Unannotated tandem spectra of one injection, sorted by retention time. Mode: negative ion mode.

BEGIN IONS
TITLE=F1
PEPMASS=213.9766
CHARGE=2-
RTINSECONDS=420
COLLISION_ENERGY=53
79.9576 999
132.0225 40
173.9982 289
174.5002 96
211.0420 59
213.9767 31
239.0361 31
267.0310 40
268.0371 310
269.0414 107
END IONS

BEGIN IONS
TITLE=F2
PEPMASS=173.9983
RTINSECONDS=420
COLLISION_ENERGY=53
65.9715 99
79.9578 999
END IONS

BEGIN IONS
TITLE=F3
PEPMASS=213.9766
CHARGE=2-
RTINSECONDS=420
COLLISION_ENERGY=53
79.9576 999
81.9536 316
91.9730 430
112.4948 107
120.5743 109
173.9982 155
174.9989 184
204.9415 130
252.8522 118
268.0377 243
END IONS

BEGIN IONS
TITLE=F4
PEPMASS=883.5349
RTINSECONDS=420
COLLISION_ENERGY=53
78.9593 999
91.9714 54
91.9770 91
96.9703 70
152.9976 32
175.8121 36
281.2481 111
303.7937 35
459.5263 32
469.5152 31
883.5366 366
END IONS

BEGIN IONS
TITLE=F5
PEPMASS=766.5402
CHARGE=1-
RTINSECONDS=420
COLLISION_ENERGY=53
78.9594 967
91.9725 999
116.1531 287
123.8322 340
END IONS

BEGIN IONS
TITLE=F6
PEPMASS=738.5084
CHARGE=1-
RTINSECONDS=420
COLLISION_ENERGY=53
63.9482 199
70.0189 187
78.9595 509
91.9743 916
108.9781 196
154.8430 184
304.0750 214
738.5107 999
END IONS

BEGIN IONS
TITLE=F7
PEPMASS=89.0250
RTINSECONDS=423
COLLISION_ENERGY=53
71.0139 34
87.0093 24
89.0250 999
END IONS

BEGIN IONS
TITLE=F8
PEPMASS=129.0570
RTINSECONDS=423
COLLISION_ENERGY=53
51.7762 687
54.1311 705
55.0792 742
62.4193 729
91.9749 999
103.6140 798
END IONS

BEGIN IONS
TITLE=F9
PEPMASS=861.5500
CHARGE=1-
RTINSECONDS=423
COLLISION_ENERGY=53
78.9593 999
91.9718 45
91.9777 47
96.9706 84
152.9970 42
279.2323 91
283.2641 143
861.5499 385
END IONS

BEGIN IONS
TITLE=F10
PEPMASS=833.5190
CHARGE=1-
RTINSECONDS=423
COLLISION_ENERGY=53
65.9500 40
78.9594 999
91.9721 105
91.9777 95
96.9707 85
152.9958 43
171.0034 50
241.0123 89
255.2325 176
279.2328 125
295.8669 47
464.4821 47
484.7369 51
833.5190 548
END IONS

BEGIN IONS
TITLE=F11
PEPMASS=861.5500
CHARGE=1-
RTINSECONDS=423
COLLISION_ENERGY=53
75.0901 52
78.9593 999
91.9732 210
96.9706 82
108.9094 54
193.8661 54
196.0613 56
204.1949 53
241.0115 114
279.2338 88
283.2642 115
301.3456 61
568.0403 72
675.1655 75
END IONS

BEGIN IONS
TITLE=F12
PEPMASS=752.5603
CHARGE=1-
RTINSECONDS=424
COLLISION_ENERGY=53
78.9593 850
91.9746 999
260.8749 207
266.7151 218
278.0255 210
303.1903 202
355.9087 237
406.3322 232
710.9453 269
752.5593 474
END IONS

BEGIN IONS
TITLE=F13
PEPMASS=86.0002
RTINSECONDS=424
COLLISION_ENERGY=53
56.3998 461
58.7836 544
60.1008 598
64.4026 491
72.9156 514
82.9968 587
86.0002 999
END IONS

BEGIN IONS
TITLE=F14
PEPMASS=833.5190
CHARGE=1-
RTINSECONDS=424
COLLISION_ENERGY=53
78.9594 999
91.9752 338
96.9707 79
146.9229 76
181.8756 81
238.2516 78
255.2325 116
END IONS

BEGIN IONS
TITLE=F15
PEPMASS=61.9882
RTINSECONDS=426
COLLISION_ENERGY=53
61.9883 999
END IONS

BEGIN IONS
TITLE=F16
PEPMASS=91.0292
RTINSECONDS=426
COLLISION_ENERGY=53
51.7151 131
51.7414 120
82.1331 146
86.3926 168
91.0292 999
END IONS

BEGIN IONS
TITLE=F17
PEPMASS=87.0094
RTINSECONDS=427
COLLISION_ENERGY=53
58.0502 103
61.1698 111
63.6980 112
87.0092 999
END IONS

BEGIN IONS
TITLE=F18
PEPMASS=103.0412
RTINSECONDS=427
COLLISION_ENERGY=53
57.0344 446
59.0137 787
73.0297 239
91.9759 899
103.0410 999
END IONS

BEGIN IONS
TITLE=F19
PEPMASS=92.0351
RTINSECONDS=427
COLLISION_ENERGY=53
51.7366 115
54.7778 130
64.6115 120
88.2047 133
89.8130 136
90.2258 127
92.0353 999
END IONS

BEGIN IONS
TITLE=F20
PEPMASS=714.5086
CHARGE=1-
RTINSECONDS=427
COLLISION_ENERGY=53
78.9595 915
84.0052 144
91.9734 729
126.0573 151
233.2741 165
279.2328 292
354.2155 166
534.6407 193
714.5071 999
END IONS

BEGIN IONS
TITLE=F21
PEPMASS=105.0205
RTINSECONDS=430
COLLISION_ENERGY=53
59.0136 180
72.9932 328
75.0089 224
105.0205 999
END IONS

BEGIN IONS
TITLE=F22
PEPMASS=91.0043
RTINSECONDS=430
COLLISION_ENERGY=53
70.1087 999
70.7400 951
76.0254 906
END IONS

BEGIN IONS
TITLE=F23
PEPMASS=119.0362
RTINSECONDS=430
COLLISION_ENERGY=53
56.9178 153
60.0069 125
72.9932 453
75.0089 341
91.9752 332
101.1250 133
119.0365 999
END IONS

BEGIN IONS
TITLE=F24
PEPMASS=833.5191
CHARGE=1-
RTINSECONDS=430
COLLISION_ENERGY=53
78.9594 999
96.9706 113
117.0272 55
157.2050 49
167.9604 57
255.2323 60
408.7763 60
END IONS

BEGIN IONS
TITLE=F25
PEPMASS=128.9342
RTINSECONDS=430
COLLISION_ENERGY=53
66.9868 700
68.5469 758
68.8378 771
70.8450 982
79.7346 918
82.8209 778
84.9436 999
100.1774 873
107.7492 797
END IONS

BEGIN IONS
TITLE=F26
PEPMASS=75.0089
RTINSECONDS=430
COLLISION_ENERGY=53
50.9119 122
55.9823 134
62.0436 131
75.0089 999
END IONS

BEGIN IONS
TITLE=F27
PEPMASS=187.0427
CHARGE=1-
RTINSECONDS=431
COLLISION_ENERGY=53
66.0097 152
78.1107 125
115.0220 827
175.8633 168
187.0426 999
END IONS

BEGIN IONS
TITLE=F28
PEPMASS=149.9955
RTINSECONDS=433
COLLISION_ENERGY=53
55.0819 493
119.0605 569
144.8667 548
149.9960 999
END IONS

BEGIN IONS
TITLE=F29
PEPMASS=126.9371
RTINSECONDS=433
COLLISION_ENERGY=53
50.5817 415
59.3225 470
68.3101 471
70.1535 457
82.9465 999
121.4709 571
END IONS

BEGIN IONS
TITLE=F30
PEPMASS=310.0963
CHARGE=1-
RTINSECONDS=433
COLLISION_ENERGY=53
57.0662 345
59.0137 999
71.0138 449
83.0504 562
190.0556 926
END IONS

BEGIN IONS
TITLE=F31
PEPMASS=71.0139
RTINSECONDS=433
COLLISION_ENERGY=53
59.1600 365
71.0139 999
END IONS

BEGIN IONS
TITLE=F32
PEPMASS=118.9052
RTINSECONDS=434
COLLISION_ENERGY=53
51.0771 224
72.9933 999
75.0089 764
95.8654 290
END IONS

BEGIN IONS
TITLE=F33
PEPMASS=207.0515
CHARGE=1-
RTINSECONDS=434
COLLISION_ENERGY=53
87.0095 999
91.9732 487
106.1089 490
131.1059 451
150.1200 455
172.9369 458
END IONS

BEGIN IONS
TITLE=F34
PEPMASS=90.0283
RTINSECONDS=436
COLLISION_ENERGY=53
54.2119 22
70.6682 24
83.4963 28
84.2064 22
90.0285 999
END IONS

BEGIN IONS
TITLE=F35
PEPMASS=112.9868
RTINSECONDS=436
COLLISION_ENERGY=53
58.8463 95
64.1612 106
68.9958 999
85.0296 100
END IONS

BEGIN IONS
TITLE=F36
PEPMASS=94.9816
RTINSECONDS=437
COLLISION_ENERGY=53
79.9578 999
89.9649 48
91.9750 89
94.9818 905
END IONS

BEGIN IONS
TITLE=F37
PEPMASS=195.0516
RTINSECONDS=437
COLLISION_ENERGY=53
71.0734 915
83.8033 990
134.4110 919
162.5412 999
END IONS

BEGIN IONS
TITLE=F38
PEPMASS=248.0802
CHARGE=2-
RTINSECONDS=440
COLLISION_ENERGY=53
55.3901 131
60.1350 132
70.7462 131
73.4375 132
79.9576 999
84.7653 138
86.5749 134
91.9717 130
91.9769 202
98.5597 170
101.4471 140
112.3717 150
130.4244 142
130.6615 136
150.8590 136
165.9799 141
184.0027 546
248.0803 270
END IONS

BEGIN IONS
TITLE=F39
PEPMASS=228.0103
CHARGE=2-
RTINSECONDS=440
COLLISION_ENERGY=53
50.9649 232
52.5434 261
74.4793 233
74.6584 229
79.9578 999
83.3857 235
84.9301 238
88.7955 227
91.9723 524
91.9774 425
92.0284 243
119.0518 227
148.0540 259
223.6504 273
228.0106 399
230.2782 263
359.4728 257
413.6149 281
END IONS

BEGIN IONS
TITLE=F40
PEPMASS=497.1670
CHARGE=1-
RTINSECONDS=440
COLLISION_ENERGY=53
56.9309 132
79.9578 534
84.9043 134
93.0353 307
108.0230 999
171.9842 784
206.8829 136
311.1933 154
497.1677 606
END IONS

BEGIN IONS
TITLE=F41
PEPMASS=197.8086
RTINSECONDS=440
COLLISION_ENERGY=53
53.7847 212
86.6277 282
105.9846 220
143.2109 230
160.8431 287
162.8404 999
177.4837 361
END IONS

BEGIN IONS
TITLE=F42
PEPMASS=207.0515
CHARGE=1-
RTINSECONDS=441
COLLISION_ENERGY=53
96.3052 839
118.4809 766
121.3200 805
122.9696 994
137.6485 867
190.1933 902
193.0386 999
END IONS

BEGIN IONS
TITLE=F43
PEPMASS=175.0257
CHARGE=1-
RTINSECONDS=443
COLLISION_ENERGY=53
63.8183 65
64.8789 77
69.0347 150
87.0094 999
87.5929 70
100.8574 80
123.1724 91
END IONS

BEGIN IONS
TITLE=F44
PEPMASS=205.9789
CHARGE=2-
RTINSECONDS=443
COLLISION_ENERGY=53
50.1162 44
69.9582 50
79.9576 999
88.0935 58
91.0198 61
91.9753 56
95.7155 53
97.0426 53
98.1693 51
166.0009 146
195.0469 139
223.0406 96
252.0430 223
280.6574 72
293.0334 64
END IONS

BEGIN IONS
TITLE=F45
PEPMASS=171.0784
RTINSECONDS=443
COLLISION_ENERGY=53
58.0296 999
64.0065 258
94.0796 259
115.0727 309
127.0892 406
144.8198 287
END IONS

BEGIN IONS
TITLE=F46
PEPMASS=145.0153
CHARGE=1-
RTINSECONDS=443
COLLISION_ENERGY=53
66.0242 730
91.9760 999
111.9325 940
END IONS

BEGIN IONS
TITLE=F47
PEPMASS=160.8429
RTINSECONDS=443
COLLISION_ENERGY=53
58.0324 214
68.0155 205
91.9742 302
160.8435 999
END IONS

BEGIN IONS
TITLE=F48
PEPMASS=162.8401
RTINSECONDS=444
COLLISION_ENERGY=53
51.6887 191
56.0990 188
66.6603 190
71.2773 205
82.7958 212
102.9920 245
109.0208 222
162.8402 999
END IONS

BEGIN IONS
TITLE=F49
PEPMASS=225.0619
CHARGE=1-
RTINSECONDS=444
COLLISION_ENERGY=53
56.4650 814
61.8109 704
75.4093 696
91.8398 800
91.9729 999
131.4726 847
144.9163 927
178.3356 776
END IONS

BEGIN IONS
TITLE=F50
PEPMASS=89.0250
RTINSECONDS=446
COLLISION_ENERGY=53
71.0140 31
87.0094 27
89.0251 999
END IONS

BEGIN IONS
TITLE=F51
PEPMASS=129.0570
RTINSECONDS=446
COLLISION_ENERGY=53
51.9303 478
53.1629 463
54.7472 480
57.6782 414
64.2281 406
65.1861 484
80.1896 531
81.3535 474
84.6368 468
84.9437 999
118.3776 490
119.8330 459
END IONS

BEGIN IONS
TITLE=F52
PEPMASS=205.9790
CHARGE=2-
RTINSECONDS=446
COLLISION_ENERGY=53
79.9577 999
91.0198 68
132.0233 55
166.0010 96
166.5024 47
195.0462 115
196.0501 60
223.0408 78
224.0444 62
252.0428 219
253.0468 117
END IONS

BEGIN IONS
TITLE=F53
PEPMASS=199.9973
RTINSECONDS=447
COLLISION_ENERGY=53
79.9576 999
119.0516 495
121.0308 609
162.8413 141
164.8377 169
194.9275 127
END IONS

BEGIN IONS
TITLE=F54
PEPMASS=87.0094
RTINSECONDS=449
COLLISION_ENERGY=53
50.7747 117
53.2148 107
57.3385 102
59.0136 184
62.7635 106
68.6410 128
77.1160 115
87.0094 999
END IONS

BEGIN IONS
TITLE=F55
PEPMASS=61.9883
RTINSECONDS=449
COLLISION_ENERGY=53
61.9883 999
END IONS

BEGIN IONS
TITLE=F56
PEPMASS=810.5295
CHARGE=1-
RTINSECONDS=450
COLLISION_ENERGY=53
78.9594 999
152.9971 122
283.2639 274
810.5317 248
END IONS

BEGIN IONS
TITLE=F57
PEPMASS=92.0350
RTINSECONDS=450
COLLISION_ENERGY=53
50.4934 106
51.9360 103
56.2030 104
57.1755 111
62.3790 99
92.0354 999
END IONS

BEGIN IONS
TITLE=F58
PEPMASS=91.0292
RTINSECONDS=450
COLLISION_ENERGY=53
58.1337 103
73.0182 117
91.0292 999
END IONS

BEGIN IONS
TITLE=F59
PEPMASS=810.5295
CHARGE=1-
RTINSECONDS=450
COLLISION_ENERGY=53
78.9593 999
96.9703 39
152.9971 92
271.0132 36
283.2647 94
284.2687 107
317.6973 33
350.2710 34
END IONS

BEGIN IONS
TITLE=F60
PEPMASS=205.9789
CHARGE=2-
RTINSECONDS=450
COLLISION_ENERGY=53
63.5533 52
78.9190 73
79.9577 999
80.9172 115
81.9535 376
87.0094 190
91.0196 117
135.0098 62
166.0009 148
166.5024 67
166.9999 137
195.0459 102
196.0489 82
223.0406 108
252.0435 308
253.0457 154
263.6729 54
339.4215 54
END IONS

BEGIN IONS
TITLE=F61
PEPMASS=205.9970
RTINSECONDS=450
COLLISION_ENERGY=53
79.9576 999
91.0195 81
132.0228 54
166.0009 293
167.0510 48
195.0458 162
END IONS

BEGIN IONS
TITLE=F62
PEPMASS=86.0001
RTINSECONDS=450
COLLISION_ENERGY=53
53.1602 166
64.2201 254
73.1299 174
74.4428 198
76.6533 179
86.0002 999
END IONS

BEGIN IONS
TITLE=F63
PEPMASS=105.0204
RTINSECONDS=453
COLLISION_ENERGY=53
59.0136 94
72.9933 340
75.0090 396
77.9473 67
105.0206 999
END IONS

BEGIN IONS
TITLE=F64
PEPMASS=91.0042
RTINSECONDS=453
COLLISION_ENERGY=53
59.2956 789
67.2646 999
70.5991 956
END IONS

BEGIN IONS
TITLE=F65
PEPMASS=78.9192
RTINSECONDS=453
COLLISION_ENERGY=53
78.9192 999
END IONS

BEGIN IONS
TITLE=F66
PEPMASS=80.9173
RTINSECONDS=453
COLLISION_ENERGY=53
80.9173 999
END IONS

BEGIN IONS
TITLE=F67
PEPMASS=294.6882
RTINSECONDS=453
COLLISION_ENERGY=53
78.9193 999
80.9173 592
91.9754 43
294.6887 331
END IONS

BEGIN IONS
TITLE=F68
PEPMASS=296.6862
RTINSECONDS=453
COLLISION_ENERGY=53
78.9191 478
80.9172 999
296.6865 339
END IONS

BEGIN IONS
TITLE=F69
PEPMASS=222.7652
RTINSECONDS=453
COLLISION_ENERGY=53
56.4795 36
57.2951 45
64.4964 39
78.9192 771
80.9172 514
88.8325 62
101.7414 48
176.2580 47
222.7655 999
END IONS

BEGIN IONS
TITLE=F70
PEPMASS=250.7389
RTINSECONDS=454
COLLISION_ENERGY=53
69.9726 32
78.9192 999
80.9172 846
91.9731 52
117.8416 33
250.7396 355
END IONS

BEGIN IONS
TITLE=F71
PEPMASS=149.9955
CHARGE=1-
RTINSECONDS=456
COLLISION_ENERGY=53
66.9317 441
81.1079 464
111.9025 529
149.9956 999
END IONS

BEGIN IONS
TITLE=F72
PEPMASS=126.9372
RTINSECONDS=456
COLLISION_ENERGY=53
51.3275 397
55.1791 331
57.3337 371
57.7629 438
82.9465 999
83.6738 384
85.4588 411
91.9754 985
107.4146 413
113.4924 400
113.8109 426
END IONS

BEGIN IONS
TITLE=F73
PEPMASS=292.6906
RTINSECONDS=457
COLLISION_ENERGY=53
78.9192 999
80.9172 48
292.6908 220
END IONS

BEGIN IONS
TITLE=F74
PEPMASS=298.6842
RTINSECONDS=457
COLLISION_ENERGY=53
80.9172 999
298.6846 213
END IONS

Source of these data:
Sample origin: Rattus norvegicus
Mass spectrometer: Thermo Q Exactive Orbitrap
Dose: 15 mg/kg/day
Time: 3 weeks treatment
Treatment: fluoxetine
Health: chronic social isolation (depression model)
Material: serum
Sample: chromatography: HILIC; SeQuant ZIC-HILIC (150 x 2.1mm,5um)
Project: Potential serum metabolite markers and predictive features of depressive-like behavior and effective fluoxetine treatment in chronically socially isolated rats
